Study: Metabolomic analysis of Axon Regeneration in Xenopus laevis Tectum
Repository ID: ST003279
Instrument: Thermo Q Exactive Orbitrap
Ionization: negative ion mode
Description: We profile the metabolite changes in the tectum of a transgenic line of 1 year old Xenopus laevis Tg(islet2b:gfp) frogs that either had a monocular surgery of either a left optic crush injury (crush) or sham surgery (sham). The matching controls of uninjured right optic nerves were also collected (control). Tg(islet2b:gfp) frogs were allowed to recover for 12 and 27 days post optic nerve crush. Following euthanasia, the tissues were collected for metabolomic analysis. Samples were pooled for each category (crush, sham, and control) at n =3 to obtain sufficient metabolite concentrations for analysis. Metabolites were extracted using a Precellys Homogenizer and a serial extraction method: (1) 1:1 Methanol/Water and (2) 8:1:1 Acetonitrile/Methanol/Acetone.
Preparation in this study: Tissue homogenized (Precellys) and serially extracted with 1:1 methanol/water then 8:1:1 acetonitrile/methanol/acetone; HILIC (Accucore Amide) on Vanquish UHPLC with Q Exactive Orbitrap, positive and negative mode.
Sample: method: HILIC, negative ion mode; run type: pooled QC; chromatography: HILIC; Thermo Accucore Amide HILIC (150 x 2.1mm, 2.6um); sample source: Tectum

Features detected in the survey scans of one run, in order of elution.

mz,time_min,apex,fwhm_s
345.1837,2.40,1.8e4,18
172.0836,2.40,1.6e4,19
105.9593,2.40,1.5e4,14
112.9823,2.40,1.3e4,29
232.1090,2.40,1.2e4,18
218.8169,2.40,1.0e4,18
220.8140,2.40,9.4e3,18
197.8123,2.40,8.9e3,15
121.0033,2.40,5.8e3,18
172.1109,2.40,4.4e3,10
102.9557,2.40,4.0e3,23
112.9969,2.40,3.8e3,18
305.9635,2.40,3.0e3,21
117.0195,2.40,2.6e3,18
197.8816,2.40,1.6e3,21
191.9968,2.40,1.3e3,16
308.1715,2.40,1.1e3,13
423.2331,2.40,9.7e2,21
419.0846,2.43,1.7e3,123
98.9478,2.43,1.1e3,19
129.9748,2.46,2.2e4,14
248.9606,2.46,2.2e4,16
158.8459,2.46,1.9e4,18
172.8672,2.46,1.7e4,8
189.9311,2.46,1.7e4,8
191.8546,2.46,1.7e4,8
138.8592,2.46,1.7e4,18
231.9316,2.46,1.6e4,18
223.7985,2.46,1.3e4,8
138.0046,2.46,1.3e4,12
185.8652,2.46,1.3e4,8
235.9260,2.46,1.2e4,18
182.8961,2.46,1.1e4,12
156.0559,2.46,1.1e4,10
216.8768,2.46,1.1e4,8
298.9432,2.46,1.0e4,18
316.9481,2.46,1.0e4,16
166.8325,2.46,9.9e3,18
146.9651,2.46,9.2e3,16
136.9089,2.46,9.0e3,10
197.8894,2.46,8.7e3,10
196.9465,2.46,8.3e3,15
159.8780,2.46,8.0e3,13
125.8981,2.46,7.7e3,12
126.8800,2.46,7.2e3,13
258.9161,2.46,7.1e3,8
188.9327,2.46,7.0e3,10
263.1152,2.46,6.9e3,18
141.8671,2.46,6.9e3,11
273.8275,2.46,6.7e3,8
207.9183,2.46,6.3e3,10
179.9022,2.46,6.1e3,8
162.9021,2.46,5.7e3,21
264.9347,2.46,5.3e3,23
197.9628,2.46,4.4e3,14
332.9223,2.46,4.4e3,17
127.8963,2.46,4.3e3,10
245.9474,2.46,4.2e3,18
119.9459,2.46,4.0e3,25
172.1481,2.46,3.4e3,15
225.8972,2.46,3.3e3,8
143.8643,2.46,2.9e3,17
518.0748,2.46,2.6e3,23
238.9316,2.46,2.5e3,17
337.0814,2.46,2.5e3,64
174.8642,2.46,2.4e3,17
169.8734,2.46,2.0e3,19
124.9540,2.46,1.8e3,47
326.1881,2.46,1.8e3,20
789.4004,2.46,1.6e3,23
762.5091,2.46,1.5e3,12
159.0655,2.46,1.5e3,21
116.0243,2.46,1.2e3,18
107.9927,2.57,2.0e4,7
112.9865,2.57,1.3e4,27
218.1030,2.57,2.8e3,15
209.0039,2.57,2.7e3,76
135.0294,2.57,2.4e3,21
529.6427,2.57,1.1e3,18
181.0361,2.59,2.4e4,6
171.0072,2.59,1.5e4,6
259.8164,2.59,1.3e4,6
156.0559,2.59,1.1e4,7
91.0041,2.59,1.0e4,7
383.1575,2.59,8.4e3,6
197.8127,2.59,7.5e3,10
159.9935,2.59,7.0e3,141
163.8386,2.59,6.2e3,7
195.8050,2.59,4.4e3,17
203.0182,2.59,3.7e3,14
286.0720,2.59,3.7e3,19
436.0715,2.59,2.7e3,7
468.0779,2.59,2.3e3,51
312.1723,2.59,9.2e2,17
352.0730,2.63,1.8e4,19
248.9733,2.63,2.9e3,45
148.9517,2.66,9.5e3,8
84.9894,2.66,8.0e3,16
224.9826,2.66,6.5e3,20
118.9914,2.66,2.2e3,52
